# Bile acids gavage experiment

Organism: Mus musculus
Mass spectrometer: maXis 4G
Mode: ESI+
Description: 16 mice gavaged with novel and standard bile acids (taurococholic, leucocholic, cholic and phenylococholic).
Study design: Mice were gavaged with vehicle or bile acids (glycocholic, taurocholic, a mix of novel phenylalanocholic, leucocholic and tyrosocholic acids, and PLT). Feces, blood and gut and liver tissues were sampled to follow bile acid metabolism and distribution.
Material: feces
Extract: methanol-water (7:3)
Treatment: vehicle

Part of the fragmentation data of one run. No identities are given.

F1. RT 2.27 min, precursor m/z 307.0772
110.073	10
129.100	6
135.031	9
136.062	100
137.067	8
150.080	13
152.057	84
153.041	20
209.124	4
272.141	5

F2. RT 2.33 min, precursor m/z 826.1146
188.069	55
189.073	12
205.096	28
206.100	6
207.106	4
622.027	100
623.026	22
624.028	5

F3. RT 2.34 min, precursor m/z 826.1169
129.041	4
136.062	5
188.070	84
189.075	6
205.098	34
206.096	6
210.116	5
254.050	4
268.094	5
339.097	4
470.568	5
621.907	5
622.027	100
623.039	9
623.151	4
624.015	6
702.343	4

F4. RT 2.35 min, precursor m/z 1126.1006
188.069	64
189.073	8
204.083	7
205.095	100
206.105	14
230.075	11
301.150	6
460.173	5
581.171	5
686.269	5
922.011	16
923.015	5

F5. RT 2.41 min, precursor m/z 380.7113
100.074	5
130.048	5
130.085	6
136.061	11
169.097	5
183.115	4
188.055	6
192.056	6
197.124	4
201.125	7
206.065	10
207.109	4
215.139	8
234.056	13
252.072	100
258.102	6
258.138	4
325.132	4

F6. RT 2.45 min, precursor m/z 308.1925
110.039	6
110.076	9
110.095	7
120.078	11
137.108	100
138.108	10
149.105	8
152.055	6
163.118	10
203.156	10
205.170	10
220.182	7
221.164	46
225.135	8
262.182	13
264.202	18
265.200	9
266.183	17

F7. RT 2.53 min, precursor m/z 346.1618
86.035	13
130.088	11
132.045	13
152.049	10
158.092	11
168.082	8
184.076	39
185.085	34
186.092	18
198.091	19
203.081	13
246.114	16
257.100	10
284.126	78
285.098	13
285.134	100
286.134	23
346.164	39

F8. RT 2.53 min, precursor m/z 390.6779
110.073	11
129.105	11
136.073	11
144.069	8
150.092	23
175.086	12
182.114	12
204.132	11
210.121	9
212.125	41
216.123	18
230.137	100
231.141	14
244.157	10
245.172	10
307.163	10
309.174	11
355.178	17

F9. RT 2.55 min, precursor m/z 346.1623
84.085	4
129.103	6
130.088	7
134.095	6
156.083	7
184.074	15
185.081	23
186.089	31
198.092	14
211.112	5
246.113	8
250.128	4
256.129	7
257.102	5
284.126	64
285.133	100
286.136	16
346.163	21

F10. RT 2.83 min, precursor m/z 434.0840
129.102	8
157.134	5
162.055	29
185.160	4
208.059	47
209.066	7
230.041	100
264.014	4
282.026	20
300.042	7

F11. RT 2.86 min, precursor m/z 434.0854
162.055	71
163.058	6
187.143	4
190.049	36
191.053	7
208.059	70
209.061	9
215.139	4
230.041	100
264.017	5
282.027	16

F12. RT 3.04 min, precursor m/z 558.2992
169.098	6
197.127	8
201.054	6
215.139	26
230.114	8
243.130	14
256.060	7
286.137	6
298.106	7
323.089	9
330.114	6
348.127	11
349.130	6
422.156	27
423.162	7
439.183	100
440.190	22
531.318	10

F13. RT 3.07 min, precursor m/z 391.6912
86.095	5
110.071	5
120.082	16
136.077	9
183.151	5
185.165	17
204.092	6
213.159	5
216.087	97
217.092	8
230.103	12
240.086	23
246.095	9
249.134	5
258.100	6
300.108	100
301.114	14
375.139	5

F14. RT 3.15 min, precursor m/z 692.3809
143.085	11
169.097	13
213.120	13
214.117	100
215.116	12
285.162	11
285.191	38
313.185	62
328.161	13
410.201	23
427.226	36
441.249	12
523.288	18
540.318	50
541.315	24
622.346	12
639.385	33
692.373	12

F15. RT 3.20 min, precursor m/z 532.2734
86.099	46
110.071	14
136.075	17
147.112	33
173.093	19
185.129	15
185.165	100
186.088	16
186.123	14
192.064	21
204.135	18
213.157	55
227.100	17
228.130	15
247.110	15
294.212	23
333.170	14
530.283	30

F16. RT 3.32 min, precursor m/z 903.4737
231.130	10
373.208	13
399.221	12
401.199	20
404.210	33
473.271	10
475.247	13
500.269	65
501.271	19
514.288	16
613.351	32
614.363	25
670.380	16
701.345	12
728.415	13
815.420	10
885.475	11
903.481	100

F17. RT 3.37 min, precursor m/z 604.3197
150.087	32
180.099	41
187.142	25
198.110	17
201.124	21
206.116	100
207.118	21
215.137	23
229.151	19
275.174	43
277.193	16
279.131	24
313.173	21
366.214	17
384.232	15
520.276	68
550.292	62
604.322	23

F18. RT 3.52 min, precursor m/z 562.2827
136.075	100
155.081	11
173.129	14
185.165	23
201.124	14
213.158	19
215.132	14
227.121	11
235.100	11
239.102	42
242.143	10
249.128	11
263.134	10
273.116	15
288.123	12
318.177	10
401.195	15
560.289	15

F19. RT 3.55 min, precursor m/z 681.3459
86.099	6
126.052	7
136.072	6
171.108	8
201.122	8
235.109	7
236.127	18
253.152	59
263.135	13
276.161	7
290.141	7
343.131	6
357.203	6
401.208	21
429.199	38
430.212	7
541.306	11
681.349	100

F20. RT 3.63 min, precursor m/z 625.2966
187.146	5
220.115	5
222.096	7
225.155	4
245.112	36
263.139	15
270.181	30
333.194	4
335.177	5
358.199	5
361.196	8
363.176	9
383.264	11
510.244	8
622.024	100
623.029	29

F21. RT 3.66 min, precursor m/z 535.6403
86.098	30
116.072	27
173.129	91
175.120	22
183.112	43
200.139	62
201.121	74
228.133	26
245.147	62
246.152	23
253.150	48
263.136	100
273.142	63
279.131	46
302.169	25
312.149	23
383.229	22
511.282	24

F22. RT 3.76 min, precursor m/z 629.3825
86.097	16
120.080	25
169.091	16
182.086	21
185.166	79
201.125	15
213.158	100
222.099	20
229.116	16
245.086	17
261.152	15
300.156	19
301.157	16
340.198	53
341.194	21
399.221	33
515.260	17
516.262	24

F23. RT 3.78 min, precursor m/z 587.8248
86.097	7
147.115	11
180.102	5
187.143	100
188.148	10
201.121	5
215.138	25
229.154	9
260.196	14
263.138	5
303.171	7
329.176	5
331.185	5
344.129	5
504.325	5

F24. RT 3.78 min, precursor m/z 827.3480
116.073	6
197.128	6
217.095	5
236.127	5
247.138	5
253.156	5
267.132	5
295.062	15
296.064	5
394.130	10
411.158	27
412.148	8
465.159	7
547.202	13
548.218	6
575.122	4
575.202	100
576.207	26

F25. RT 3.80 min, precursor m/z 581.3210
136.077	14
147.075	9
175.116	6
183.150	6
185.164	81
186.168	13
201.121	11
213.160	100
214.162	13
215.138	6
235.145	22
263.138	15
312.227	32
313.229	12
344.181	10
447.297	9
469.242	11
475.284	6

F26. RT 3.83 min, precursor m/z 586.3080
116.071	22
120.078	30
145.095	13
173.092	33
180.106	13
185.165	100
186.171	24
187.143	16
213.157	44
215.140	20
229.154	15
260.195	13
303.158	11
356.165	12
358.197	14
469.249	13
566.297	12
584.302	20

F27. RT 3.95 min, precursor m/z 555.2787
86.096	5
136.039	100
137.042	18
144.099	4
221.128	13
265.154	23
266.154	6
326.166	4
511.250	6
555.276	7

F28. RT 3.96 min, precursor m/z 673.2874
120.080	5
180.100	5
343.163	41
344.172	100
345.171	17
469.257	27
470.260	7
548.205	30
549.205	6
550.205	5
673.291	67

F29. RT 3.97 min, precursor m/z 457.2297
86.098	5
98.059	6
107.049	10
121.069	5
126.093	28
130.050	4
130.088	4
143.115	5
144.102	16
180.101	9
206.116	100
207.120	9
291.169	5
292.157	9
309.177	17
310.181	4

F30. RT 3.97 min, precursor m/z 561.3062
116.070	16
120.081	100
180.099	15
183.143	13
187.141	14
207.109	18
215.137	18
217.097	15
235.109	25
263.141	24
273.179	18
274.114	37
289.156	15
292.125	44
402.237	13
411.202	32
412.210	17
559.339	14

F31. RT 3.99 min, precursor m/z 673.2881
180.102	15
212.141	6
213.127	7
215.138	8
225.120	7
227.104	6
229.152	6
244.132	8
263.133	9
343.163	18
344.171	100
345.172	18
346.180	6
469.253	26
470.257	11
548.204	23
549.201	6
673.290	62

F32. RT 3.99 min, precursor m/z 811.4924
180.099	23
242.149	33
245.113	51
246.115	20
270.176	19
327.234	19
341.215	26
342.222	16
355.230	33
358.195	34
383.262	25
426.303	16
454.302	100
455.310	27
539.379	17
567.385	69
568.385	38
811.497	21

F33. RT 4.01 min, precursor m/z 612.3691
143.118	23
157.133	100
158.135	16
171.108	13
185.128	87
242.149	76
243.147	18
263.139	14
270.182	29
284.199	18
327.236	43
341.215	27
355.227	46
356.233	15
383.265	16
431.266	15
454.302	40
609.341	21

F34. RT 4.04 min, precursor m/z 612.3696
86.098	10
157.133	100
158.138	11
171.111	12
185.128	66
211.145	11
213.157	11
227.103	10
242.148	74
270.180	20
327.236	29
328.239	12
341.214	28
355.230	33
383.270	15
454.302	30
567.388	13
612.366	13

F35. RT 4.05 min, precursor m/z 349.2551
180.087	7
183.079	8
207.083	9
211.073	11
221.100	16
225.091	100
225.165	8
226.093	14
239.105	14
249.091	30
253.082	77
254.089	21
267.100	58
271.093	56
277.083	23
277.211	7
295.096	43
296.102	11

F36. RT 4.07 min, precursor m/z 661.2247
267.100	19
295.095	100
296.098	19
313.106	12
333.177	5

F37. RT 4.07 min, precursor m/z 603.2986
116.070	20
120.080	17
159.091	10
182.080	49
183.084	13
210.072	10
215.137	10
236.125	10
249.163	14
263.136	33
295.087	9
295.162	100
296.164	10
303.137	9
313.175	16
314.168	9
323.154	33
341.170	12

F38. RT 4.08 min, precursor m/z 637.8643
136.076	6
171.148	12
199.144	15
199.179	51
200.183	6
227.174	100
228.177	13
263.138	12
312.227	9
326.242	68
327.244	17
397.318	7
425.310	19
425.712	5
426.316	7
489.307	7
588.378	6
637.866	6

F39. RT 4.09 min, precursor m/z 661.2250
120.079	4
130.066	5
196.130	8
245.165	4
263.136	6
267.101	18
295.095	100
296.102	27
297.095	5
301.130	4
313.112	9
333.178	17

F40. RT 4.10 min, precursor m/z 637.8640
86.098	9
136.076	9
171.147	10
199.142	13
199.179	49
200.183	6
213.159	8
227.174	100
228.178	13
263.135	8
281.227	5
326.242	43
327.239	9
376.222	6
397.316	7
425.310	18
426.314	6
489.304	7

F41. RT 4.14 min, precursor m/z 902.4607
150.058	6
193.090	5
213.121	5
226.117	8
257.171	5
357.212	100
358.222	17
359.215	4
470.258	8
470.297	11
483.218	5
519.293	5
520.223	5
542.273	5
569.316	5
609.835	4
655.300	5
900.413	6

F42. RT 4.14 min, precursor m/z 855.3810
130.064	8
187.103	8
201.127	8
229.146	10
243.136	8
253.156	10
298.112	9
315.132	20
323.087	25
324.100	10
418.158	8
422.157	9
439.184	25
479.175	13
575.233	14
603.232	100
604.235	28
855.380	9

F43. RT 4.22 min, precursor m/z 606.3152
86.099	6
120.082	7
206.083	5
206.116	100
207.121	11
234.115	6
236.092	8
236.125	11
263.139	9
277.190	65
278.194	12
293.185	6
440.251	60
441.250	15
442.267	7
458.261	45
459.268	11
606.310	8

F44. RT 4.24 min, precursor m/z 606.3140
206.117	100
207.120	10
222.110	4
236.131	11
277.189	55
278.195	7
293.185	7
440.254	41
441.249	16
442.263	8
458.263	40
459.269	12
606.313	5

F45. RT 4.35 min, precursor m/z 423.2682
105.072	6
110.072	6
120.082	6
133.098	5
137.097	7
147.116	7
165.091	100
166.096	17
180.100	6
195.114	6
197.131	13
198.135	8
210.104	5
218.156	6
235.144	7
263.081	6
295.144	7
387.257	7

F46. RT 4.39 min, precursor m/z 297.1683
96.085	10
110.062	34
124.075	89
125.084	22
126.089	14
164.070	36
165.074	10
166.088	10
170.049	10
211.117	14
212.124	21
224.127	10
225.140	21
270.144	10
271.145	16
285.157	100
286.166	11
295.185	10

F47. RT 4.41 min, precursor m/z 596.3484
343.163	33
344.170	83
345.176	85
346.180	17
468.246	12
469.251	14
470.262	100
471.265	29
593.328	13
594.334	9
596.351	19

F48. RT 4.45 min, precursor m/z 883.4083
250.144	7
267.169	8
315.134	8
316.132	4
323.091	53
324.094	7
422.158	9
439.182	32
440.189	9
493.200	7
589.251	22
590.250	6
617.246	100
618.249	37
619.255	7
883.405	7

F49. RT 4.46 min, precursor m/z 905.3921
193.152	6
217.118	6
220.064	6
225.073	7
229.149	11
229.172	6
273.157	7
279.132	8
326.210	6
364.078	6
481.271	7
482.228	6
483.205	9
592.273	6
595.265	6
665.312	7
683.376	7
905.401	100

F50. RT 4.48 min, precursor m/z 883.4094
250.142	9
267.170	7
315.130	11
323.088	47
324.092	12
325.101	4
422.156	10
437.168	5
439.183	34
440.191	8
493.196	13
589.254	17
590.255	5
615.233	5
617.248	100
618.247	32
619.259	9
883.413	9

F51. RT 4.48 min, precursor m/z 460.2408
86.100	6
98.102	5
102.056	8
103.053	6
114.054	5
115.055	5
116.071	30
117.071	7
120.081	100
137.061	6
153.050	5
170.116	42
171.119	8
198.111	10
214.137	5
228.045	14
263.142	12
311.105	6

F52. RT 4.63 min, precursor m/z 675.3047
120.082	5
138.060	4
166.087	4
180.102	72
181.103	15
196.102	5
233.165	5
237.144	6
303.168	6
331.075	8
331.156	5
343.164	5
344.169	8
345.178	5
383.125	100
384.133	15
470.260	14
673.296	7

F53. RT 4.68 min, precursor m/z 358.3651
93.069	2
95.086	3
107.085	2
121.103	2
159.115	2
169.095	2
184.205	18
185.133	1
200.200	6
202.215	36
203.217	7
227.076	2
269.082	2
358.365	100

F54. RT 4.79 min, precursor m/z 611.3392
164.073	5
177.054	4
180.101	100
181.105	14
303.168	15
304.166	4

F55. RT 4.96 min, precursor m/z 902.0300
244.165	12
337.259	15
355.263	52
356.263	25
373.235	12
373.271	97
374.275	57
376.276	10
379.294	29
391.281	45
392.284	34
395.289	100
396.296	19
491.302	13
494.308	10
495.324	9
497.145	11
800.571	9

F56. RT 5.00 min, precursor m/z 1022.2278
355.258	36
356.261	9
373.271	100
374.275	24
375.277	5
391.282	66
392.285	16
409.292	23
410.297	4
817.580	49
818.584	29
819.587	8

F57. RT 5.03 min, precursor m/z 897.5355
337.249	9
353.249	5
355.261	100
356.264	19
361.280	4
371.254	21
372.257	7
373.272	89
374.275	23
375.275	4
379.290	9
389.263	5
391.282	22
392.285	6
489.318	6

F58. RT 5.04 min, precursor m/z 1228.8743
355.262	28
356.265	9
373.271	100
374.275	27
375.275	4
379.294	6
391.283	42
392.284	10
409.286	5
412.303	8
817.580	11
818.580	7

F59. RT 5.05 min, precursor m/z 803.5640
323.235	6
341.245	100
342.248	25
355.258	14
356.263	9
359.256	62
360.259	12
361.280	10
373.272	16
377.269	4
379.293	24
380.296	4

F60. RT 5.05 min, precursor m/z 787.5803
344.258	5
361.282	55
362.284	12
379.293	100
380.296	26
